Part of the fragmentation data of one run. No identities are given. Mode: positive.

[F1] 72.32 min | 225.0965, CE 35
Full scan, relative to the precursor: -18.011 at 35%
|peak_mz|RA|
|-----|-----|
|105.036|94|
|123.076|133|
|147.045|222|
|161.086|93|
|162.991|85|
|164.886|146|
|169.000|230|
|179.110|339|
|183.179|441|
|184.029|493|
|189.058|229|
|195.000|133|
|197.003|263|
|201.232|95|
|207.095|1000|
|208.080|136|
|209.114|426|
|210.140|127|

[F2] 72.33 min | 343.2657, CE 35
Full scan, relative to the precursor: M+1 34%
|peak_mz|RA|
|-----|-----|
|325.232|1000|

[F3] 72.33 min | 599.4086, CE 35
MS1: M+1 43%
|peak_mz|RA|
|-----|-----|
|209.208|47|
|221.204|120|
|222.197|86|
|365.162|50|
|391.306|42|
|416.435|49|
|442.323|56|
|507.344|225|
|508.428|1000|
|564.446|128|
|582.415|497|

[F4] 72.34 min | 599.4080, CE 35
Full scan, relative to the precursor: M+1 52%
|peak_mz|RA|
|-----|-----|
|209.123|44|
|221.041|129|
|281.245|61|
|373.257|41|
|377.178|60|
|391.334|47|
|415.335|50|
|441.311|75|
|507.427|1000|
|563.428|83|
|581.419|463|

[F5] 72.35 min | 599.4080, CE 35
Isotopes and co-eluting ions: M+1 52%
|peak_mz|RA|
|-----|-----|
|209.105|49|
|221.200|88|
|222.115|71|
|364.272|44|
|365.310|62|
|378.285|43|
|441.318|42|
|442.390|98|
|494.415|60|
|507.582|417|
|508.386|1000|
|526.395|44|
|564.468|158|
|582.357|641|

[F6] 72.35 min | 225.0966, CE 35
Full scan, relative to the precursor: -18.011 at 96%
|peak_mz|RA|
|-----|-----|
|95.008|80|
|104.953|163|
|127.108|49|
|147.005|88|
|150.956|119|
|161.144|45|
|165.044|177|
|167.032|73|
|168.943|170|
|179.065|265|
|183.038|376|
|183.851|413|
|189.029|207|
|197.135|147|
|207.153|1000|
|208.181|204|
|208.945|302|
|210.207|101|

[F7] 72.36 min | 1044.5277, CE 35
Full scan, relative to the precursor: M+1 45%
|peak_mz|RA|
|-----|-----|
|307.999|340|
|489.352|154|
|507.002|111|
|557.371|125|
|650.274|67|
|735.389|82|
|753.383|213|
|812.222|65|
|846.708|75|
|864.473|509|
|881.777|123|
|882.388|1000|
|915.405|351|
|969.472|57|
|1006.709|61|
|1008.398|130|
|1026.321|316|
|1026.957|51|

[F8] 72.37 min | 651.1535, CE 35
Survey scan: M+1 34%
|peak_mz|RA|
|-----|-----|
|271.042|1000|
|272.179|993|
|403.007|47|
|476.166|43|
|519.283|329|
|520.106|880|
|565.936|102|
|633.743|45|

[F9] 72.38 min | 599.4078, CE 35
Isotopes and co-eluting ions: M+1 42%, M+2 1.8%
|peak_mz|RA|
|-----|-----|
|207.185|42|
|221.064|91|
|222.190|58|
|365.203|41|
|377.328|41|
|378.331|55|
|442.383|47|
|490.412|40|
|507.351|258|
|508.339|1000|
|526.397|41|
|564.454|156|
|581.877|227|
|582.537|598|

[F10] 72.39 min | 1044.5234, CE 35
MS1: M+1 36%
|peak_mz|RA|
|-----|-----|
|308.084|322|
|470.274|45|
|489.098|63|
|539.462|47|
|557.431|58|
|633.646|65|
|691.375|73|
|717.403|108|
|735.277|115|
|753.182|217|
|846.420|98|
|864.256|268|
|882.279|1000|
|897.502|122|
|915.523|160|
|1008.347|63|
|1025.846|42|
|1026.463|473|

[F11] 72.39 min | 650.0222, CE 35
|peak_mz|RA|
|-----|-----|
|271.157|982|
|272.219|187|
|345.328|372|
|374.029|293|
|388.247|193|
|466.288|242|
|475.159|540|
|520.337|268|
|523.233|442|
|536.433|305|
|589.375|228|
|592.490|217|
|603.512|352|
|615.150|243|
|616.440|1000|
|626.547|378|
|631.352|676|
|632.531|348|

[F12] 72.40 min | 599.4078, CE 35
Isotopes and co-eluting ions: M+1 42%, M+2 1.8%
|peak_mz|RA|
|-----|-----|
|220.990|65|
|222.124|70|
|365.370|85|
|379.314|53|
|417.465|41|
|443.241|44|
|491.497|43|
|507.703|74|
|508.366|230|
|509.368|1000|
|565.508|77|
|583.316|502|

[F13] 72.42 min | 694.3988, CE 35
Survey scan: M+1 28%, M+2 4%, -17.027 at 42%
|peak_mz|RA|
|-----|-----|
|239.107|241|
|270.990|345|
|335.111|431|
|408.356|407|
|445.453|248|
|446.914|258|
|454.290|398|
|481.830|464|
|497.252|811|
|511.951|471|
|519.842|250|
|553.753|263|
|576.342|585|
|608.258|345|
|658.522|492|
|659.310|337|
|676.034|494|
|677.667|1000|

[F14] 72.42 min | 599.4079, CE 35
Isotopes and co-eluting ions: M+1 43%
|peak_mz|RA|
|-----|-----|
|221.179|90|
|222.032|47|
|282.205|41|
|378.330|46|
|392.471|49|
|393.270|57|
|442.441|49|
|443.301|47|
|491.336|68|
|495.388|40|
|507.384|68|
|508.329|353|
|509.375|1000|
|565.513|91|
|582.836|102|
|583.549|476|

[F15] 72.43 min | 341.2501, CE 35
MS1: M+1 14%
|peak_mz|RA|
|-----|-----|
|323.226|1000|

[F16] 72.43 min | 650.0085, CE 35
|peak_mz|RA|
|-----|-----|
|221.015|169|
|253.069|129|
|271.157|865|
|327.209|257|
|342.111|116|
|360.345|116|
|372.192|252|
|417.049|132|
|475.123|200|
|485.400|197|
|589.395|215|
|613.294|156|
|614.322|115|
|615.233|156|
|616.445|1000|
|617.429|263|
|631.122|589|
|632.362|496|

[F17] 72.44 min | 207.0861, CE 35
|peak_mz|RA|
|-----|-----|
|68.962|44|
|88.979|87|
|111.061|46|
|128.996|145|
|133.108|188|
|145.115|127|
|146.975|147|
|151.065|471|
|175.204|225|
|176.027|1000|
|177.053|191|
|179.069|133|
|189.045|539|
|192.039|173|

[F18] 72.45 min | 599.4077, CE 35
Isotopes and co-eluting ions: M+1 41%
|peak_mz|RA|
|-----|-----|
|221.055|62|
|222.161|74|
|223.186|48|
|237.180|46|
|283.247|48|
|365.348|70|
|393.299|62|
|443.355|52|
|491.378|58|
|495.566|68|
|507.247|46|
|508.346|412|
|509.396|1000|
|565.521|98|
|583.423|743|

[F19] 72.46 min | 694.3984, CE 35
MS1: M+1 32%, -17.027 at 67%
|peak_mz|RA|
|-----|-----|
|261.276|199|
|272.323|196|
|320.333|155|
|466.826|177|
|480.884|147|
|513.489|147|
|514.721|310|
|520.396|166|
|536.359|213|
|576.567|276|
|619.209|326|
|620.457|185|
|632.667|154|
|634.643|209|
|635.888|313|
|651.315|313|
|676.584|1000|
|684.809|316|

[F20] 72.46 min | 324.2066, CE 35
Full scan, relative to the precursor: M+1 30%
|peak_mz|RA|
|-----|-----|
|268.162|1000|

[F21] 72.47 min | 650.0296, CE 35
|peak_mz|RA|
|-----|-----|
|223.186|102|
|271.184|615|
|364.962|94|
|381.455|167|
|391.209|122|
|453.174|92|
|488.663|114|
|521.410|157|
|537.216|114|
|562.513|267|
|592.276|110|
|597.872|151|
|603.504|116|
|615.054|177|
|616.406|1000|
|617.326|275|
|631.083|291|
|632.567|284|

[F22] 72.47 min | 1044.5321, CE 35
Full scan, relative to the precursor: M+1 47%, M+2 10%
|peak_mz|RA|
|-----|-----|
|308.187|230|
|489.598|140|
|557.349|111|
|735.314|57|
|753.365|103|
|796.465|45|
|807.530|42|
|846.468|126|
|847.201|42|
|853.256|43|
|863.860|94|
|864.532|177|
|882.240|1000|
|915.234|161|
|969.271|62|
|1026.178|279|
|1026.792|107|

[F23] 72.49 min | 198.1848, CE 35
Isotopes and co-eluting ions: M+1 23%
|peak_mz|RA|
|-----|-----|
|67.003|150|
|68.926|440|
|71.990|184|
|78.905|227|
|80.946|529|
|82.963|996|
|92.898|534|
|95.044|477|
|96.932|1000|
|100.021|274|
|107.036|531|
|110.983|321|
|114.016|313|
|121.013|515|
|124.980|256|
|128.024|247|
|163.010|191|
|180.076|302|

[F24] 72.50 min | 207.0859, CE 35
|peak_mz|RA|
|-----|-----|
|89.031|40|
|128.853|63|
|132.994|100|
|145.068|65|
|146.971|90|
|151.085|253|
|174.985|138|
|176.024|1000|
|177.071|182|
|179.091|94|
|189.050|277|
|191.982|152|

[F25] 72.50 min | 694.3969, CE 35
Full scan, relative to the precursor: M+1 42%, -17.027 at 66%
|peak_mz|RA|
|-----|-----|
|272.309|400|
|279.247|265|
|292.099|401|
|366.283|354|
|384.969|353|
|418.244|407|
|454.310|367|
|481.089|729|
|522.379|570|
|547.104|298|
|548.403|905|
|560.505|486|
|561.894|327|
|591.301|286|
|612.658|664|
|633.739|346|
|662.423|655|
|676.447|1000|

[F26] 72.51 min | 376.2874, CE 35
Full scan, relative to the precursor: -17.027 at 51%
|peak_mz|RA|
|-----|-----|
|123.057|115|
|212.996|173|
|245.162|141|
|255.239|193|
|272.043|256|
|303.090|128|
|305.305|243|
|318.239|169|
|325.179|127|
|327.181|165|
|330.379|381|
|332.179|192|
|335.122|311|
|341.118|368|
|343.406|115|
|348.383|114|
|357.975|1000|
|359.344|768|

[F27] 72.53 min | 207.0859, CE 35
|peak_mz|RA|
|-----|-----|
|128.952|52|
|133.065|82|
|145.026|64|
|146.954|71|
|150.954|205|
|174.991|149|
|176.043|1000|
|177.081|164|
|178.993|94|
|189.047|201|
|191.964|157|

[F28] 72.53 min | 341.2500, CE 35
|peak_mz|RA|
|-----|-----|
|323.248|1000|

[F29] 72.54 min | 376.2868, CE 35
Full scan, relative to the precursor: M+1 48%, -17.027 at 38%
|peak_mz|RA|
|-----|-----|
|195.931|97|
|217.146|103|
|242.295|183|
|264.713|222|
|281.840|221|
|312.070|103|
|313.352|446|
|318.362|102|
|319.238|138|
|325.067|158|
|335.348|91|
|340.843|278|
|343.975|224|
|344.995|97|
|352.791|97|
|358.308|1000|
|359.289|658|
|361.101|97|

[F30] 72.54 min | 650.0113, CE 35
|peak_mz|RA|
|-----|-----|
|241.186|101|
|253.141|74|
|271.172|255|
|422.291|79|
|463.444|145|
|470.389|75|
|475.220|87|
|476.228|119|
|489.565|107|
|512.113|90|
|521.113|132|
|569.614|101|
|589.182|124|
|596.064|134|
|615.210|88|
|616.313|1000|
|631.357|604|
|632.375|108|

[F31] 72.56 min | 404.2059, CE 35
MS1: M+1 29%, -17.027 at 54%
|peak_mz|RA|
|-----|-----|
|130.986|84|
|154.092|60|
|237.253|64|
|239.048|59|
|252.840|60|
|285.982|107|
|323.159|77|
|337.028|161|
|341.308|257|
|346.060|77|
|349.833|97|
|354.281|61|
|355.281|132|
|373.223|91|
|378.806|131|
|385.219|186|
|386.275|620|
|387.115|1000|

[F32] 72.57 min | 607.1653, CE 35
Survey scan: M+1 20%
|peak_mz|RA|
|-----|-----|
|271.113|1000|
|475.029|744|
|589.097|43|

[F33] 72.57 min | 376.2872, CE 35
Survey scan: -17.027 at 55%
|peak_mz|RA|
|-----|-----|
|109.094|116|
|160.982|167|
|163.944|122|
|168.865|137|
|199.030|132|
|267.200|112|
|285.280|146|
|286.329|110|
|287.142|241|
|305.014|113|
|322.230|125|
|324.988|190|
|327.061|449|
|341.171|698|
|358.395|830|
|359.212|1000|
|360.156|122|
|367.164|134|

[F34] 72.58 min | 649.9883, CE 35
|peak_mz|RA|
|-----|-----|
|271.142|561|
|271.989|161|
|375.938|97|
|387.245|87|
|400.058|117|
|433.256|88|
|458.346|149|
|464.337|122|
|487.375|189|
|519.161|120|
|551.406|155|
|589.259|166|
|590.265|91|
|616.393|1000|
|617.334|120|
|620.597|106|
|631.345|207|
|632.384|167|

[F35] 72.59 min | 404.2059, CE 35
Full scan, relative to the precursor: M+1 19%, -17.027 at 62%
|peak_mz|RA|
|-----|-----|
|341.188|47|
|355.181|58|
|373.253|43|
|386.445|294|
|387.116|1000|

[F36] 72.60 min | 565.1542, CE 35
|peak_mz|RA|
|-----|-----|
|271.047|1000|
|433.072|433|

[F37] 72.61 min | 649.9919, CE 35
|peak_mz|RA|
|-----|-----|
|257.926|104|
|271.124|619|
|343.097|115|
|367.902|115|
|417.159|137|
|475.313|202|
|501.330|128|
|510.065|135|
|570.551|125|
|575.032|256|
|589.208|386|
|598.473|120|
|612.861|368|
|613.550|141|
|616.346|1000|
|617.343|324|
|631.405|690|
|632.489|235|

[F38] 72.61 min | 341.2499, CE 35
|peak_mz|RA|
|-----|-----|
|247.293|48|
|305.275|45|
|323.216|1000|

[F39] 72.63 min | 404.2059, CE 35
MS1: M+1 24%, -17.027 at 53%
|peak_mz|RA|
|-----|-----|
|355.104|48|
|386.352|261|
|387.177|1000|

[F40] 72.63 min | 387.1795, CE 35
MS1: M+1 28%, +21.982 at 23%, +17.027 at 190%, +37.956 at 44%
|peak_mz|RA|
|-----|-----|
|118.971|312|
|127.013|389|
|137.066|105|
|145.043|96|
|223.102|59|
|233.020|145|
|239.278|42|
|245.119|179|
|263.037|489|
|265.159|302|
|281.132|1000|
|299.208|50|
|313.214|67|
|324.394|45|
|326.397|47|
|341.193|60|
|368.105|101|
|369.267|206|

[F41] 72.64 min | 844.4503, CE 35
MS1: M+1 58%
|peak_mz|RA|
|-----|-----|
|650.356|264|
|682.380|41|
|811.812|120|
|812.419|1000|

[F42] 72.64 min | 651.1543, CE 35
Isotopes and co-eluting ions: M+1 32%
|peak_mz|RA|
|-----|-----|
|271.048|1000|
|272.033|845|
|475.968|64|
|502.081|41|
|519.106|234|
|520.133|759|

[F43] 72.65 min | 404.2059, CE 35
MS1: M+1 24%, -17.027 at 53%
|peak_mz|RA|
|-----|-----|
|154.886|71|
|253.141|40|
|331.218|40|
|362.189|61|
|386.367|45|
|387.311|451|
|388.155|1000|

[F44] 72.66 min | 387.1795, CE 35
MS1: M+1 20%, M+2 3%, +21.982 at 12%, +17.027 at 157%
|peak_mz|RA|
|-----|-----|
|118.955|368|
|127.062|333|
|137.017|102|
|144.980|209|
|203.178|98|
|223.179|45|
|233.008|188|
|245.099|166|
|262.895|577|
|265.123|349|
|281.138|1000|
|368.354|130|
|369.282|196|
|370.210|45|

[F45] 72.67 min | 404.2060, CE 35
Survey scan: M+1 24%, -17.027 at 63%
|peak_mz|RA|
|-----|-----|
|359.244|52|
|361.282|58|
|386.340|71|
|387.454|282|
|388.253|1000|

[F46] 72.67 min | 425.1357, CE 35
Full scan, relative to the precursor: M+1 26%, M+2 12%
|peak_mz|RA|
|-----|-----|
|175.104|166|
|178.919|151|
|193.058|99|
|223.060|110|
|237.197|313|
|257.242|121|
|290.361|323|
|311.312|169|
|335.151|217|
|337.235|153|
|346.930|123|
|365.324|183|
|366.370|123|
|367.283|201|
|388.417|147|
|389.341|134|
|406.222|383|
|407.219|1000|

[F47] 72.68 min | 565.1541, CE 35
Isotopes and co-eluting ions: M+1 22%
|peak_mz|RA|
|-----|-----|
|271.083|1000|
|433.061|408|

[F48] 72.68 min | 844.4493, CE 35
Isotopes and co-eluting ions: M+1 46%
|peak_mz|RA|
|-----|-----|
|650.347|290|
|812.238|1000|

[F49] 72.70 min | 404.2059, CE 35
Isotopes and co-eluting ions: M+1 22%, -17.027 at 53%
|peak_mz|RA|
|-----|-----|
|387.353|193|
|388.172|1000|

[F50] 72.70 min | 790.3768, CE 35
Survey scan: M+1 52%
|peak_mz|RA|
|-----|-----|
|247.160|221|
|271.167|209|
|340.951|255|
|404.132|837|
|528.196|276|
|529.837|232|
|617.854|1000|
|637.264|289|
|655.171|256|
|656.048|490|
|668.262|358|
|705.447|469|
|723.220|377|
|727.818|232|
|758.402|353|
|771.677|255|
|772.536|495|
|773.405|383|

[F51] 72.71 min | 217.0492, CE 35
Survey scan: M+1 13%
|peak_mz|RA|
|-----|-----|
|172.978|138|
|201.969|1000|

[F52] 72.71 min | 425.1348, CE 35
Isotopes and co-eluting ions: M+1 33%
|peak_mz|RA|
|-----|-----|
|160.914|172|
|195.058|126|
|290.118|123|
|295.304|165|
|307.278|163|
|323.281|135|
|337.251|224|
|345.417|150|
|351.138|119|
|355.831|150|
|361.078|193|
|364.145|205|
|378.358|123|
|392.717|195|
|395.351|213|
|406.110|1000|
|407.190|882|
|415.290|272|

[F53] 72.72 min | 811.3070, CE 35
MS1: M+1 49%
|peak_mz|RA|
|-----|-----|
|271.183|335|
|316.909|233|
|381.683|222|
|538.437|299|
|548.544|436|
|563.286|321|
|595.041|457|
|630.546|307|
|648.631|1000|
|655.345|448|
|664.252|192|
|676.220|368|
|682.396|222|
|737.345|177|
|750.327|373|
|764.146|255|
|777.421|281|
|793.498|283|

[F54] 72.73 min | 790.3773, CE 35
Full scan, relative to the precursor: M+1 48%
|peak_mz|RA|
|-----|-----|
|278.823|149|
|323.269|300|
|358.337|255|
|404.288|326|
|410.083|351|
|538.308|210|
|540.134|155|
|591.510|441|
|610.539|284|
|612.401|217|
|620.977|240|
|638.474|135|
|647.163|367|
|699.907|323|
|716.481|141|
|771.686|769|
|772.486|1000|
|773.556|447|

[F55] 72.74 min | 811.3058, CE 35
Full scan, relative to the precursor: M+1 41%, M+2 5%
|peak_mz|RA|
|-----|-----|
|329.037|404|
|407.481|324|
|409.148|473|
|423.774|415|
|425.399|727|
|468.526|241|
|497.230|757|
|537.157|258|
|564.361|671|
|567.373|553|
|574.572|341|
|595.542|406|
|623.074|650|
|649.761|338|
|661.011|291|
|749.603|397|
|758.061|1000|
|767.284|371|

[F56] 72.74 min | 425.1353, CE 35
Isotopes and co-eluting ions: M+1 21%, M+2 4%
|peak_mz|RA|
|-----|-----|
|177.168|130|
|223.055|131|
|237.190|138|
|263.182|166|
|290.045|361|
|293.165|107|
|310.225|182|
|311.169|104|
|312.136|112|
|317.773|100|
|338.390|120|
|364.271|134|
|365.357|377|
|367.390|137|
|389.025|117|
|406.244|1000|
|407.201|621|
|416.232|120|

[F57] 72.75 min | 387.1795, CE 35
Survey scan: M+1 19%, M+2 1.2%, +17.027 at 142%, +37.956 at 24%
|peak_mz|RA|
|-----|-----|
|118.975|484|
|119.873|278|
|126.864|537|
|128.123|169|
|144.992|155|
|203.943|154|
|233.185|148|
|234.068|131|
|245.281|241|
|246.210|126|
|263.057|619|
|264.018|730|
|265.185|226|
|266.233|382|
|280.973|523|
|282.063|1000|
|370.196|345|
|371.303|159|

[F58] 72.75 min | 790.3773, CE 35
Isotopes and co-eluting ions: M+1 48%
|peak_mz|RA|
|-----|-----|
|385.245|48|
|391.175|75|
|449.018|61|
|455.668|76|
|487.386|66|
|495.351|70|
|519.352|153|
|557.396|59|
|580.086|71|
|597.084|48|
|629.564|140|
|639.508|62|
|645.185|193|
|660.396|100|
|691.605|97|
|711.146|71|
|754.712|106|
|773.129|1000|

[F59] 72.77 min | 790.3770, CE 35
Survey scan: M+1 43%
|peak_mz|RA|
|-----|-----|
|350.913|306|
|374.256|507|
|404.094|688|
|463.896|216|
|488.202|425|
|521.362|562|
|592.889|496|
|607.781|533|
|634.148|562|
|637.269|415|
|659.891|292|
|676.298|278|
|696.100|415|
|710.286|494|
|743.333|359|
|744.497|213|
|771.036|751|
|772.761|1000|

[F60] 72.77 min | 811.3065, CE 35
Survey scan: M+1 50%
|peak_mz|RA|
|-----|-----|
|382.142|288|
|425.212|541|
|463.179|289|
|487.307|525|
|506.222|500|
|539.596|242|
|544.339|219|
|565.117|381|
|581.452|377|
|607.077|288|
|645.812|403|
|648.527|979|
|649.383|1000|
|729.482|311|
|753.368|380|
|756.518|569|
|792.326|358|
|793.569|709|

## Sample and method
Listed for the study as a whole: Petroselinum crispum, blank sample
Instrument: LTQ-FT (Thermo Fisher Scientific)
Sample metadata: tissue: shoot; treatment: greenhouse grown; organism: Petroselinum crispum; cultivar: Paramount
Data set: LC-MS analysis of parsley
